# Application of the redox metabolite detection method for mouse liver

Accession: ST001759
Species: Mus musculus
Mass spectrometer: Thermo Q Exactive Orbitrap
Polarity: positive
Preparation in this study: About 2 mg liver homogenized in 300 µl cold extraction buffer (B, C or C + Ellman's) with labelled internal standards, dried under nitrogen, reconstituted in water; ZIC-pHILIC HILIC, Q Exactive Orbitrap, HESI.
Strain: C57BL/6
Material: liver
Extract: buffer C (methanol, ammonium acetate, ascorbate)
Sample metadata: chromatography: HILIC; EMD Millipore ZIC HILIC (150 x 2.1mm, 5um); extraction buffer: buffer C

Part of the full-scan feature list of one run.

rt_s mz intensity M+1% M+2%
659 589.044 6.1e5 21 5
659 508.003 3.4e5 12 -
665 104.107 1.1e7 - -
670 364.065 6.4e6 10 2
670 386.047 1.2e6 12 -
670 152.057 6.7e5 8 -
672 291.129 6.2e5 9 -
672 560.079 5.8e5 20 -
674 744.082 1.3e6 23 7
676 74.096 4.6e6 - -
676 283.018 1.8e6 7 -
676 105.110 1.5e6 4 -
676 123.055 1.2e6 - -
676 225.016 9.4e5 5 -
676 127.039 8.5e5 8 -
676 243.026 6.0e5 - -
676 261.037 6.0e5 7 -
676 207.005 4.2e5 - -
676 278.063 3.6e5 - -
678 427.095 1.5e6 15 8
683 655.169 3.4e5 29 -
685 74.096 4.7e6 - -
692 105.110 9.0e5 - -
700 319.150 7.2e5 - -
707 74.096 5.0e6 - -
707 635.141 3.4e6 24 10
707 342.139 1.4e6 13 -
707 184.073 9.5e5 5 -
707 309.129 8.4e5 - -
707 265.111 6.3e5 14 -
707 118.086 5.8e5 - -
707 242.641 4.2e5 22 -
707 258.110 4.0e5 - -
707 651.108 3.3e5 23 14
707 147.076 3.3e5 - -
709 613.158 2.7e7 25 10
709 307.083 3.3e6 25 -
709 308.091 8.3e5 12 6
711 711.126 4.3e5 28 17
722 203.150 1.2e6 - -
724 342.139 5.9e5 14 -
724 319.150 4.8e5 13 -
729 74.096 3.9e6 - -
731 128.954 4.6e5 - -
740 128.954 5.0e5 - -
753 74.096 4.1e6 - -
753 298.187 1.3e6 14 -
753 128.954 6.1e5 - -
753 130.159 4.3e5 - -
760 133.097 6.3e5 - -
762 164.128 1.0e6 - -
768 189.160 3.5e6 10 -
773 116.071 1.9e6 7 -
775 133.097 1.7e6 5 -
775 115.087 6.7e5 7 -
777 74.096 4.1e6 - -
777 191.139 4.4e5 - -
786 74.096 3.7e6 - -
788 130.159 4.1e5 - -
792 74.096 3.4e6 - -
801 74.097 3.0e6 - -
803 319.150 4.0e5 12 -
808 74.096 3.4e6 - -
808 161.128 9.2e5 9 -
810 128.954 7.1e5 - -
816 319.150 1.0e6 - -
834 130.086 1.1e6 - -
841 130.086 3.4e6 - -
847 191.077 5.5e5 6 -
847 169.095 3.4e5 - -
848 147.113 7.9e6 6 -
848 130.086 4.5e6 7 -
850 74.096 4.7e6 - -
856 246.181 5.8e6 11 -
862 342.139 3.8e6 - -
862 118.086 3.4e6 - -
862 309.129 1.4e6 - -
862 162.076 1.1e6 5 -
862 204.123 9.5e5 - -
862 162.112 9.4e5 - -
862 147.076 6.6e5 - -
862 132.077 6.2e5 - -
862 114.091 5.9e5 - -
862 364.121 5.9e5 - -
862 130.050 5.2e5 - -
862 190.107 3.4e5 - -
872 342.139 1.4e6 13 -
872 118.086 1.3e6 5 -
872 309.129 3.5e5 - -
875 137.071 9.5e5 8 -
883 342.139 1.0e6 - -
883 118.086 9.8e5 - -
889 175.119 8.1e5 7 -
889 185.127 4.0e5 - -
890 74.097 3.6e6 - -
895 342.139 5.7e5 - -
911 74.096 4.7e6 - -
917 342.139 5.9e5 - -
919 118.086 5.8e5 - -
920 74.097 3.7e6 - -
930 128.954 7.3e5 - -
955 74.096 4.3e6 - -
963 74.097 3.8e6 - -
970 74.096 3.7e6 - -
982 128.954 6.5e5 - -
990 128.954 6.5e5 - -
993 118.086 7.2e5 6 -
993 342.139 6.7e5 15 -
1016 74.097 3.8e6 - -
1028 342.139 6.8e5 14 -
1035 139.123 3.5e5 - -
1041 128.954 6.0e5 - -
1046 74.096 4.0e6 - -
1062 128.954 6.0e5 - -
1065 74.097 4.1e6 - -
1085 128.954 6.1e5 - -
1112 74.097 3.8e6 - -
1129 74.096 3.7e6 - -
1130 113.107 3.5e5 - -
1151 74.096 4.3e6 - -
1159 74.097 3.7e6 - -
1160 139.123 5.0e5 - -
1160 113.107 4.4e5 - -
1177 139.123 4.1e5 - -
1178 74.096 2.9e6 - -
1180 486.839 4.2e5 - -
1181 128.954 8.9e6 1 -
1181 446.846 6.8e5 6 -
1181 552.811 5.0e5 8 -
1183 234.918 1.9e6 3 -
1183 274.910 1.8e6 - -
1184 74.096 3.0e6 - -
1187 168.946 9.0e5 - -
1189 380.874 7.3e5 - -
1191 340.882 9.6e5 - -
1195 144.927 4.9e5 - -
1201 74.097 3.0e6 - -
1204 250.892 4.8e5 - -
1204 290.884 4.4e5 - -
1206 144.928 2.1e6 1 7
1207 266.865 4.1e5 - -
1212 282.839 4.1e5 - -
1222 74.096 2.9e6 - -
1225 74.097 2.6e6 - -
1233 176.875 4.7e6 1 22
1236 314.787 6.4e5 - -
1237 94.930 1.1e6 - -
